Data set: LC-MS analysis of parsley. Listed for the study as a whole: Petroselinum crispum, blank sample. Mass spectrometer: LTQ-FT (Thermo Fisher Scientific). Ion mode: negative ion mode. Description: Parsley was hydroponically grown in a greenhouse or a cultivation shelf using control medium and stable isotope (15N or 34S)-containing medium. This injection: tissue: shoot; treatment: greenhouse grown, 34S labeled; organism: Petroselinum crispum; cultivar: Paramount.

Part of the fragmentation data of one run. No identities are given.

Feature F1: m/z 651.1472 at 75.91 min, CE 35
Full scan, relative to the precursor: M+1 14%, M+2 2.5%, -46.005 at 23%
High, >30%: 607.3318 605.1712 | Mid, 5-30%: 597.1951 632.4584 560.1752 591.4832 615.5637 300.0687 315.0108 617.8347

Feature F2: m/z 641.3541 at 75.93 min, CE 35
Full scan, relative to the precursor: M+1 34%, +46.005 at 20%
High, >30%: 624.4069 | Mid, 5-30%: 623.7681 | Low, <5%: 211.2237 388.3682 387.3079 448.3009 598.3541 447.2902 430.3780 212.2396

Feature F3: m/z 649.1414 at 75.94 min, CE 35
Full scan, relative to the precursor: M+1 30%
High, >30%: 606.2764 | Mid, 5-30%: 613.0771 615.3034 632.5584 503.2619 460.2356 604.9469 614.3239 | Low, <5%: 587.8944 627.1561

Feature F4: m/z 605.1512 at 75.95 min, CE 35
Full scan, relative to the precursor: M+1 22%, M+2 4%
High, >30%: 270.1180 269.0847 564.1722 474.2283 546.1342 | Mid, 5-30%: 473.2341 563.2711 545.3713 444.2189 312.1061

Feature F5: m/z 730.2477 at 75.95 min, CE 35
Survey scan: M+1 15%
High, >30%: 553.1949 504.2697 503.1854 554.2018 686.3590 502.2341 712.4365 521.4233 295.1570 711.6796

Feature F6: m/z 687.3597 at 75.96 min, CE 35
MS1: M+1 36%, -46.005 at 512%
High, >30%: 641.6730 279.3201 281.3101 665.7839 540.9616 670.0297 352.8724 280.1462 580.8229 402.0864

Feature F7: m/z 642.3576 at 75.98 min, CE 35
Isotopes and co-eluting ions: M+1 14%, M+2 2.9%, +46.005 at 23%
High, >30%: 624.3702 | Low, <5%: 211.2231 388.3569 448.2382 598.4951 387.1866 447.1917 430.2976

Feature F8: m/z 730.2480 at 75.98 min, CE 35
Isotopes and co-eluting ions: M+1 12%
High, >30%: 554.2366 503.2094 504.1106 712.1772 502.3254 686.3113 553.2421 | Mid, 5-30%: 505.3276 552.2250 684.0905

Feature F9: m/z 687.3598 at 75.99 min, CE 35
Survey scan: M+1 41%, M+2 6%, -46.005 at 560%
High, >30%: 643.8354 280.3341 665.6185 656.3768 644.5469 279.1708 652.3354 281.2831 | Mid, 5-30%: 641.9489 670.1933

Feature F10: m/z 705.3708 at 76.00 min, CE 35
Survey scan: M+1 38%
High, >30%: 619.2272 660.9850 277.1882 659.1565 | Mid, 5-30%: 618.3694 682.5987 661.7001 617.0338 636.0010 295.0298

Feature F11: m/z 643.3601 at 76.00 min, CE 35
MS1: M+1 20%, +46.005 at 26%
High, >30%: 625.4172 545.2188 | Mid, 5-30%: 601.2202 387.9893 599.5616 | Low, <5%: 448.3735 389.1945 555.1389 405.0994 413.4432

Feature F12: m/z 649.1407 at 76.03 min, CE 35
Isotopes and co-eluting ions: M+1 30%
High, >30%: 605.2931 | Mid, 5-30%: 604.6931 | Low, <5%: 613.2054 602.6240 629.1219 560.8633 588.1960 630.5558 611.2237

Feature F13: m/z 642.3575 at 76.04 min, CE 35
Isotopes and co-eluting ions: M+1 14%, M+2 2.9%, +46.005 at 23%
High, >30%: 624.2940 | Low, <5%: 448.2772 387.3661 211.1343 388.4650 598.3037 212.1681 429.1329 447.2336

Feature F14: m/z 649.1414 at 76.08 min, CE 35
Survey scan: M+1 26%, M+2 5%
High, >30%: 605.2141 | Mid, 5-30%: 613.7095 | Low, <5%: 611.8459 630.2451 582.7606 398.0085 246.1177 372.0780 626.7873 530.7402

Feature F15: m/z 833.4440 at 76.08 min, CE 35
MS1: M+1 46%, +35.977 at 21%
High, >30%: 321.1993 815.3981 260.2076 | Mid, 5-30%: 303.2551 583.3772 | Low, <5%: 601.2244 539.3126 347.3127 816.2582 304.1936

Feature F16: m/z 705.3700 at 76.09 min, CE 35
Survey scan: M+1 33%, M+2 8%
High, >30%: 277.2137 660.8055 | Mid, 5-30%: 673.2360 407.2982 561.4559 687.3987 445.4470 257.1230 685.4560 287.1590

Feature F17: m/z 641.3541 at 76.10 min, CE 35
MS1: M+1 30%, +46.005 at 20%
High, >30%: 625.3600 | Mid, 5-30%: 545.2244 212.2211 | Low, <5%: 605.1625 449.3574 389.4160 581.1525 539.0413 447.3631 490.9801

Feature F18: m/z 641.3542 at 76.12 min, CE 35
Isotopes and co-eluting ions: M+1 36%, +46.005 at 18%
High, >30%: 623.3421 | Low, <5%: 211.1980 387.3383 597.4388 447.2666 429.2235

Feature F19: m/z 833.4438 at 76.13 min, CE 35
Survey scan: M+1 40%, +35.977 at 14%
High, >30%: 321.2862 815.3743 260.1501 | Mid, 5-30%: 303.2567 583.3124 | Low, <5%: 539.4349 345.2161 540.2122 347.1840 601.2339

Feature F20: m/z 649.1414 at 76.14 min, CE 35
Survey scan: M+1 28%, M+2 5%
High, >30%: 605.1896

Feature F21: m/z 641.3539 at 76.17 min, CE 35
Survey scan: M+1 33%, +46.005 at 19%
High, >30%: 623.3799 | Low, <5%: 211.1516 387.3945 447.2759 597.4062 429.2332

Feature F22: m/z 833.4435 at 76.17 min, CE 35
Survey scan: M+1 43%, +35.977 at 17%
High, >30%: 321.2367 815.4482 260.2780 | Mid, 5-30%: 303.2018 583.4390 | Low, <5%: 539.3964 540.3172 601.3609 347.3133 304.3728

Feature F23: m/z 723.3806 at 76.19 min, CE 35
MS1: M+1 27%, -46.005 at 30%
High, >30%: 677.1266 | Mid, 5-30%: 397.1027 | Low, <5%: 678.7229 705.0916 635.3497 393.2536 677.7845 279.2744 415.4059 665.7496

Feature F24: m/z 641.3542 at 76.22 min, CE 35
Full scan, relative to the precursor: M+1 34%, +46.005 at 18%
High, >30%: 623.3397 | Low, <5%: 211.1892 447.2675 387.3697 429.3497 597.4239

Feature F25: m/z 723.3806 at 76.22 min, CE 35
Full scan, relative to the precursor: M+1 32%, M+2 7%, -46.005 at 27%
High, >30%: 677.2026 | Mid, 5-30%: 397.2338 | Low, <5%: 415.3066 678.7141 305.3646 393.3104

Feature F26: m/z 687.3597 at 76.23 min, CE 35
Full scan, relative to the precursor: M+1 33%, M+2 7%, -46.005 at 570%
High, >30%: 279.3490 280.1683 664.9199 643.0984 | Mid, 5-30%: 256.3110 281.2577 563.2101 641.4039 640.5312 670.6794

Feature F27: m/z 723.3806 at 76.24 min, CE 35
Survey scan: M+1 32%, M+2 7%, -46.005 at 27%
High, >30%: 678.2881 677.1288 | Mid, 5-30%: 663.9360 397.2120 398.1172 | Low, <5%: 706.5717 605.0361 491.2336 350.2968 704.9606

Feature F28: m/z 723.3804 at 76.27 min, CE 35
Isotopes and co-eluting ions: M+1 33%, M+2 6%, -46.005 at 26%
High, >30%: 677.2700 | Mid, 5-30%: 397.1880 676.6164 | Low, <5%: 415.2770 714.0674

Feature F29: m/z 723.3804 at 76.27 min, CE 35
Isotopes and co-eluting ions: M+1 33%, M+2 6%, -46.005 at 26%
High, >30%: 678.2202 677.3858 | Mid, 5-30%: 393.2513 397.7339 | Low, <5%: 396.7536 705.9568 704.8210 692.5739 678.8978 679.5246

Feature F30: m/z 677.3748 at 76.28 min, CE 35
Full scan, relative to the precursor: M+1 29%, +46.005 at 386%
High, >30%: 397.1652 415.1810 | Mid, 5-30%: 623.3644 235.1775 | Low, <5%: 279.2791 641.2426 305.2303 287.1974 253.1067

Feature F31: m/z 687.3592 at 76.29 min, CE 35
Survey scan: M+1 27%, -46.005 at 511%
High, >30%: 280.2946 255.1444 256.2621 424.2613 574.8389 281.3226 | Mid, 5-30%: 643.1389 669.2896 623.2811 657.9214

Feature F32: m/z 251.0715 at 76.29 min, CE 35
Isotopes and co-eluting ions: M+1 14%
High, >30%: 223.1420 207.2008 222.1148 | Mid, 5-30%: 208.1716 206.1444 209.1119 224.0643 235.0984 191.1451 193.0392

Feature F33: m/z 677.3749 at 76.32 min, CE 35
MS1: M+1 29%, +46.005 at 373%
High, >30%: 397.1997 415.2718 | Mid, 5-30%: 623.4203 235.1256 305.1870 | Low, <5%: 279.2798 287.1349 641.3350 253.1023

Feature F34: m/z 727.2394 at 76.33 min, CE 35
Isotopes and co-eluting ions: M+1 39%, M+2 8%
High, >30%: 551.2659 501.1667 680.0369 | Mid, 5-30%: 519.1743 709.2201 503.2741 537.2156 533.2797 353.1887 371.0841

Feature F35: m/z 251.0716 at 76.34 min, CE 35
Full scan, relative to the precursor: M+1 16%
High, >30%: 251.0708 | Mid, 5-30%: 223.1134 207.0597 | Low, <5%: 208.1828 233.0985 206.2078 193.2257 209.1275 149.0729 194.0642

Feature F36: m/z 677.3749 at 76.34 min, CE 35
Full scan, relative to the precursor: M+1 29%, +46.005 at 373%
High, >30%: 397.1128 398.1503 415.1883 | Mid, 5-30%: 416.3193 624.5068 642.2924 235.1464 | Low, <5%: 279.2145 287.0822 305.2448

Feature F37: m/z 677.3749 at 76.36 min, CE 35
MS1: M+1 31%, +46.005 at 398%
High, >30%: 397.2445 415.2719 | Mid, 5-30%: 623.4283 235.1943 279.2516 305.2469 287.1912 | Low, <5%: 641.2513 253.2050 323.1172

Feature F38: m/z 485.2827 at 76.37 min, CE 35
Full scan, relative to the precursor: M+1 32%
High, >30%: 469.3651 470.3582 280.0986 421.4089 429.2317 | Mid, 5-30%: 428.3135 422.4687 471.3142 413.2231 427.4268

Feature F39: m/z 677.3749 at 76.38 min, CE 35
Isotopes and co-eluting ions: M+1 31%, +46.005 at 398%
High, >30%: 397.1747 415.1745 398.2333 | Mid, 5-30%: 416.2070 235.0332 624.3581 305.0884 | Low, <5%: 287.1156 306.0134 642.5018

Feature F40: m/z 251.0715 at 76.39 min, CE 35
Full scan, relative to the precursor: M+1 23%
High, >30%: 207.0923 223.1026 208.1555 221.9414 209.0089 | Mid, 5-30%: 233.0606 179.2065 220.8937 181.0911 189.1212

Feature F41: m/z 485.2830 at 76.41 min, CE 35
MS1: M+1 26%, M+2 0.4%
High, >30%: 469.2989 470.3607 280.1743 421.3743 429.3353 | Mid, 5-30%: 428.3253 422.4570 430.3034 471.2613 455.3004

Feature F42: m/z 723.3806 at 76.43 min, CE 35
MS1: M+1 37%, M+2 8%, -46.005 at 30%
High, >30%: 679.1010 | Mid, 5-30%: 681.1459 697.1857 367.2734 677.3354 279.3159 371.0187 325.2021 584.3026 707.2536

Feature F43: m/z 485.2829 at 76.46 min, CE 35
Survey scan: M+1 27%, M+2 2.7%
High, >30%: 469.2874 470.3181 280.1823 421.3664 429.2862 | Mid, 5-30%: 428.2626 422.4573 471.4083 413.3825 427.4515

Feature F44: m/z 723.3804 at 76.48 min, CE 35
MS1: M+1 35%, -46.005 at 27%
High, >30%: 678.8980 679.5482 697.2407 | Mid, 5-30%: 367.1017 707.3477 385.3332 313.1503 399.1763 366.1967 503.2664

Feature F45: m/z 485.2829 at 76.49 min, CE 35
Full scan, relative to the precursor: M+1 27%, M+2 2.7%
High, >30%: 470.3300 471.3260 422.4221 280.2055 429.2724 | Mid, 5-30%: 430.3524 469.4436 281.1939 428.2872 421.3148

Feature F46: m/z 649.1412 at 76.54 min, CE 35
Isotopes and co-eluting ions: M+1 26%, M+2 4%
High, >30%: 606.3051 | Mid, 5-30%: 605.4489 | Low, <5%: 604.2507 631.3356 551.9774 564.1394 613.3889 322.0169

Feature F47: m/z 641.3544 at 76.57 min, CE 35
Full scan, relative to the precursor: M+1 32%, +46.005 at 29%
High, >30%: 624.3551 | Low, <5%: 211.1714 430.4331 598.2927 388.4591 447.3491 406.3466 606.1411 596.2574

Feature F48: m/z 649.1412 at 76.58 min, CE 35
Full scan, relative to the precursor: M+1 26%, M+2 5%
High, >30%: 606.3198 605.6702 | Mid, 5-30%: 558.5967 628.9520 519.4290 614.4776 477.3484 603.8900 617.5610 636.0638

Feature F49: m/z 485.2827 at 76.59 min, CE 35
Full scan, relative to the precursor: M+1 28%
High, >30%: 470.3936 471.4276 422.4291 469.4247 280.1371 | Mid, 5-30%: 429.3089 430.2263 281.1244 421.4528 428.3247

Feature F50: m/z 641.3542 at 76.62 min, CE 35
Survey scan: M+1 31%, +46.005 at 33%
High, >30%: 624.3608 | Mid, 5-30%: 598.4386 | Low, <5%: 388.1293 211.2071 448.2958 447.3555 606.0536 571.5884

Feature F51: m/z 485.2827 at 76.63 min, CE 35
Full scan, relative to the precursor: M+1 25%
High, >30%: 470.3007 471.4467 422.3799 469.4330 280.1206 429.3141 430.3198 | Mid, 5-30%: 281.2957 421.3450 428.3019

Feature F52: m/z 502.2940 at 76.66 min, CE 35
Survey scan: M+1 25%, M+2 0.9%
High, >30%: 277.2134 | Low, <5%: 224.0623 242.1180

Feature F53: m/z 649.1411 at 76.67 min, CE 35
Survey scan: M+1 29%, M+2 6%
High, >30%: 605.2275 | Low, <5%: 269.1222 631.3738 626.2537 634.8926 588.3133 582.9221 502.3817 563.3263 607.1112

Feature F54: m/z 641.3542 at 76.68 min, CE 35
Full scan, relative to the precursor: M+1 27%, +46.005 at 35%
High, >30%: 624.4222 | Low, <5%: 388.4518 211.2100 598.5145 448.3571 387.4427 473.9324 447.4622 429.2297 610.8425

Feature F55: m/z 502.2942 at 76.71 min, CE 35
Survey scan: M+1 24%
High, >30%: 277.2262 | Low, <5%: 224.1420 242.1383

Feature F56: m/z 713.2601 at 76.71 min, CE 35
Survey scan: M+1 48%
High, >30%: 537.2521 505.2089 | Mid, 5-30%: 519.2345 369.3200 698.3183 523.2820 383.3041 | Low, <5%: 311.2497 551.2900 297.0939

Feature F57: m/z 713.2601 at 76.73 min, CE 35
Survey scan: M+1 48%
High, >30%: 537.2133 505.1893 538.2785 | Mid, 5-30%: 519.2696 506.2775 369.3046 523.3069 698.2546 520.3401 383.2533

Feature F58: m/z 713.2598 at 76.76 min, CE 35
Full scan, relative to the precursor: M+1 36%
High, >30%: 537.2971 505.1614 | Mid, 5-30%: 519.2159 369.2497 698.2073 523.3129 383.2381 551.2934 | Low, <5%: 297.0996 343.1905

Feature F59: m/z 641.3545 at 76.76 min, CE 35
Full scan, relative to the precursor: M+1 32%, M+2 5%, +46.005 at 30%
High, >30%: 623.3760 | Low, <5%: 387.3535 447.2442 597.5399 429.2268

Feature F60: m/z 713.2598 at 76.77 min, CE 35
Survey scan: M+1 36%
High, >30%: 505.2170 537.2787 538.2426 | Mid, 5-30%: 519.2299 506.3192 369.1960 523.2771 698.1041 520.2854 699.2130

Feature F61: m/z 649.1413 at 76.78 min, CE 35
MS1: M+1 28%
High, >30%: 605.1843 | Mid, 5-30%: 588.3386 589.2092 | Low, <5%: 468.5730 631.2766 261.0652 564.2729 503.0351 612.7973 619.3790

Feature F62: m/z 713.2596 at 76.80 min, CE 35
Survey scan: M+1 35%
High, >30%: 537.2744 505.1652 | Mid, 5-30%: 519.2980 369.3051 698.2421 523.3584 551.2354 | Low, <5%: 311.3207 383.3503 207.0594

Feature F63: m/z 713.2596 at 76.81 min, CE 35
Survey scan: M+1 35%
High, >30%: 537.3022 505.2420 | Mid, 5-30%: 538.3848 519.2501 506.2799 369.2124 523.2731 698.2117 383.1995 | Low, <5%: 297.2629

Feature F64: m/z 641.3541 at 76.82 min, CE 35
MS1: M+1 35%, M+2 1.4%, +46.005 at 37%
High, >30%: 623.4299 | Low, <5%: 387.3964 447.0938 597.4838

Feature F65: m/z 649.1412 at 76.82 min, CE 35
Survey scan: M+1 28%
High, >30%: 605.1422 | Low, <5%: 603.2300 635.1003 494.3344 613.5443 298.2817 569.6050 362.9736 602.2893 487.2213

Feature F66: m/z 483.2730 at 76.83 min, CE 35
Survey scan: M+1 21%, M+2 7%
High, >30%: 255.2689 | Mid, 5-30%: 153.0105 227.0974 | Low, <5%: 465.2969 447.2001 439.1288

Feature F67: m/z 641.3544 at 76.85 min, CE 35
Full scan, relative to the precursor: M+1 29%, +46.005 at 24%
High, >30%: 623.3629 | Mid, 5-30%: 211.2301 387.3663 | Low, <5%: 597.4121 429.4835 447.2239 545.7716 595.3717

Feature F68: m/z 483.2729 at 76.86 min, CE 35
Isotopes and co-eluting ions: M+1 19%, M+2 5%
High, >30%: 255.2790 | Mid, 5-30%: 152.9854 227.1164

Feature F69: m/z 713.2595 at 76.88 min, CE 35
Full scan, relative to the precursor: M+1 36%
High, >30%: 538.3389 506.1847 537.3120 539.3834 507.3159 | Mid, 5-30%: 505.1667 370.2454 699.7088 520.2034 369.2710

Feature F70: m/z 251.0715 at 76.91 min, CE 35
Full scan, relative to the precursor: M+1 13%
High, >30%: 223.1490 207.1235 208.1597 | Mid, 5-30%: 222.1534 209.1039 233.0448 148.9704 126.9255 145.9170 224.2659

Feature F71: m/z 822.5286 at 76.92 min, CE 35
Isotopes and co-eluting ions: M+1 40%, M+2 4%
High, >30%: 762.3769 | Low, <5%: 776.6415 753.7039

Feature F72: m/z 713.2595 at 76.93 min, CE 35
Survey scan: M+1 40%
High, >30%: 506.2642 538.2010 507.2929 539.3484 537.1789 700.1946 505.2189 | Mid, 5-30%: 520.4567 521.2645 370.3214

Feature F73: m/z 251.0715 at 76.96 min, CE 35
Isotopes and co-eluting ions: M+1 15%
High, >30%: 223.1296 207.1884 208.0876 222.1048 | Mid, 5-30%: 233.0893 167.0169 221.2257 163.1335 224.0160 209.1445

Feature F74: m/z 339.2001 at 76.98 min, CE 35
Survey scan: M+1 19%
High, >30%: 183.0334 | Mid, 5-30%: 321.3325 184.0227 170.0133 197.1081 | Low, <5%: 275.2629 239.2451 295.2082 292.9959 211.1843

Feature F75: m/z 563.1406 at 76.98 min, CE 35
High, >30%: 502.3409 | Mid, 5-30%: 269.1347 503.3466 | Low, <5%: 431.2789

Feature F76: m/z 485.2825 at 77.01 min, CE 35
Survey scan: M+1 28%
High, >30%: 469.3486 470.3283 421.4060 280.1051 429.3593 | Mid, 5-30%: 428.2835 422.4073 427.4431 471.4020 455.3064

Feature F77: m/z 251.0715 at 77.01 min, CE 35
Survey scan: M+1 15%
High, >30%: 207.2002 223.1686 208.2319 | Mid, 5-30%: 222.0187 233.1519 209.1758 148.9598 234.9574 224.0054 96.9731

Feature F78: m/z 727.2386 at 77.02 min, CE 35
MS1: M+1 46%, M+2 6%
High, >30%: 501.2650 551.2624 | Mid, 5-30%: 279.2812 643.0960 395.1651 371.2090 709.5030 682.5615 537.2886 683.3493

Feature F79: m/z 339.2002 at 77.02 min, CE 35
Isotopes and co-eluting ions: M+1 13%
High, >30%: 182.9695 | Mid, 5-30%: 321.2128 197.0828 184.1069 169.9891 | Low, <5%: 239.1105 275.3033 295.2513 211.1234 225.0764

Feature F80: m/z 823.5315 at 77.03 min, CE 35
High, >30%: 763.4355 | Mid, 5-30%: 762.4797 805.1644 | Low, <5%: 779.2402 777.6703 643.3324 625.1516 249.2664 793.6163 739.6308

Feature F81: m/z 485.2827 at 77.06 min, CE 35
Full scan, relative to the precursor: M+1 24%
High, >30%: 469.3108 470.3533 280.1753 421.3723 429.3375 | Mid, 5-30%: 428.2680 422.3914 427.1808 471.4089 455.2356

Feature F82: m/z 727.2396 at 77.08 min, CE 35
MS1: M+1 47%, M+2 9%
High, >30%: 551.2315 501.2260 | Mid, 5-30%: 533.2158 519.2179 683.3342 279.2407 709.2609 395.4514 537.0250 353.0748

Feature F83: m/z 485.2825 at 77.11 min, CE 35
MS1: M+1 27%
High, >30%: 469.2993 470.3470 280.1414 421.3585 429.3003 | Mid, 5-30%: 428.3022 422.4106 455.2975 471.4349 281.2386

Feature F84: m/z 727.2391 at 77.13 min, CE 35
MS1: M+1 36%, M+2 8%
High, >30%: 551.2095 501.3142 | Mid, 5-30%: 683.2465 533.1647 682.5714 519.2817 457.3405 353.0234 371.1957 681.1934

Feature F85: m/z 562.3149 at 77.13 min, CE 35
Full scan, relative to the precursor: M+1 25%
High, >30%: 502.3217 | Mid, 5-30%: 269.0543 431.2142 | Low, <5%: 413.0425

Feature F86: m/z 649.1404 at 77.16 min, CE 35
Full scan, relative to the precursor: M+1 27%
High, >30%: 606.2271 | Mid, 5-30%: 561.2632 603.9620 613.4312 | Low, <5%: 515.0789 620.1875 494.2065 486.5323 326.8118 560.1518

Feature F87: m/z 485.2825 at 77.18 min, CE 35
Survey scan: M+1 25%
High, >30%: 470.3569 471.2872 422.5050 | Mid, 5-30%: 280.1398 429.3589 469.3330 430.2783 281.2506 421.4813 428.4115

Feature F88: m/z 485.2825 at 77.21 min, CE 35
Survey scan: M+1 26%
High, >30%: 470.3721 471.3045 469.5473 422.4262 280.0966 | Mid, 5-30%: 281.1726 430.4041 429.3285 428.3406 456.4089

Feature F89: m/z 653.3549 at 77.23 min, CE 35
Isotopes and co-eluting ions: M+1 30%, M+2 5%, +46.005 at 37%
High, >30%: 635.4128 | Mid, 5-30%: 609.3936 417.4167 399.3482 | Low, <5%: 355.2525 309.3312 459.2584 379.3192 311.1904 463.1377

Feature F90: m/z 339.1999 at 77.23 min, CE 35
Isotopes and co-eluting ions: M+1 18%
High, >30%: 182.9554 | Mid, 5-30%: 321.2317 170.0455 197.0342 184.0361 225.1816 | Low, <5%: 239.0574 275.2059 279.1788 253.2732

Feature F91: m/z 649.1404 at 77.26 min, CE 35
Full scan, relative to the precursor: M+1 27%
High, >30%: 606.1926 | Mid, 5-30%: 604.5279 | Low, <5%: 603.8284 630.9919 636.3211 573.5342 560.6846 429.1456 456.9457 503.9501

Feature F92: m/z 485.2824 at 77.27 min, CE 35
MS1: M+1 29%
High, >30%: 470.3266 469.5047 471.4025 422.4525 429.2598 280.1537 | Mid, 5-30%: 430.2921 281.2523 421.4554 428.3401

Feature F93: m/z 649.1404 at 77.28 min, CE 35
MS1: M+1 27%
High, >30%: 607.4029 606.7161 | Mid, 5-30%: 633.5054 630.7796 486.2241 591.4150 605.3712 534.7336 395.3315 519.1071

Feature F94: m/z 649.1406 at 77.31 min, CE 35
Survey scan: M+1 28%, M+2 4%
High, >30%: 606.3166 | Mid, 5-30%: 605.1185 | Low, <5%: 632.1130 631.2141 604.3227 401.1910 614.3798 603.1128 446.7505 504.7609

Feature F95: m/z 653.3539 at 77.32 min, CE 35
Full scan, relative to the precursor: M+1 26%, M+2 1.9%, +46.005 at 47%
High, >30%: 635.4260 | Mid, 5-30%: 609.3420 399.3043 417.3512 379.0743 | Low, <5%: 383.0583 607.3173 459.0883 631.9592 509.1984

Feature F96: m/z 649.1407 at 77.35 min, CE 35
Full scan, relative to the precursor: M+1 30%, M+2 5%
High, >30%: 605.1785

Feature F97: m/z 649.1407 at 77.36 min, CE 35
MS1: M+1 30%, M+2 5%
High, >30%: 607.2872 | Mid, 5-30%: 604.3985 489.1356 606.6127 415.1614 403.1262 621.7733 452.2472 561.0976 633.3222

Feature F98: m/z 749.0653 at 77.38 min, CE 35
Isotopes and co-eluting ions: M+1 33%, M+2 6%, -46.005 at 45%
High, >30%: 702.9926 | Mid, 5-30%: 495.2650 733.6143 663.2468 712.4496 701.7490 730.7809 703.9554 705.5966 | Low, <5%: 713.7179

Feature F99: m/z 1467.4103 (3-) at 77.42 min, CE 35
High, >30%: 1438.2576 | Mid, 5-30%: 1446.9454 1442.9205 1432.4008 1295.5298 1452.9495 1428.1798 1943.6018 1436.9111 1310.2312

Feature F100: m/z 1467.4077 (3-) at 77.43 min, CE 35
High, >30%: 1438.4941 | Mid, 5-30%: 1443.0603 1437.8279 1446.7916 1432.6957 1447.4475 1295.6964 1428.3785 1452.7938 1943.5950
